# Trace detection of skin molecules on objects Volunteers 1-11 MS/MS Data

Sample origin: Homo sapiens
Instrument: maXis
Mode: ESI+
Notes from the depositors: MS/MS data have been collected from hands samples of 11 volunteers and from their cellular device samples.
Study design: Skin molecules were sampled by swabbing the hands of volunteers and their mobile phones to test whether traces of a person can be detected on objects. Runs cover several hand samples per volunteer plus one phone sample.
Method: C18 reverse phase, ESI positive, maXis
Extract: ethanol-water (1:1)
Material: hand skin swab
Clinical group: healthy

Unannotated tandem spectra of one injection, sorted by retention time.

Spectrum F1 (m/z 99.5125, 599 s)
74.9707, 28%
76.0596, 32%
88.0028, 77%
88.0223, 40%
89.0028, 34%
96.8992, 20%
97.0098, 100%
97.0255, 39%
98.0076, 23%

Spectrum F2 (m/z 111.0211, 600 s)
79.0170, 40%
87.8992, 22%
88.0029, 71%
88.0237, 78%
88.9897, 27%
91.0067, 26%
91.0256, 19%
92.0017, 21%
97.0088, 87%
97.0294, 38%
98.0097, 36%
98.9639, 16%
99.0331, 19%
100.0116, 68%
100.0306, 42%
101.0109, 28%
102.0320, 20%
106.0153, 38%
107.0109, 22%
108.0366, 17%
109.0181, 100%
111.0236, 21%

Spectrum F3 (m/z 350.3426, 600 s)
90.9725, 22%
167.1871, 27%
183.9912, 29%
197.8840, 29%
200.8861, 30%
226.9195, 36%
232.9328, 50%
237.9069, 25%
248.8057, 27%
250.9390, 30%
253.2868, 24%
279.9470, 28%
288.8822, 30%
293.9239, 33%
300.9128, 27%
329.0104, 26%
329.8912, 30%
342.9098, 33%
348.1372, 23%
348.1855, 26%
348.3562, 29%
350.3456, 100%

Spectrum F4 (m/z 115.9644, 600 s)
74.9380, 34%
76.9311, 16%
97.9928, 27%
115.9658, 100%
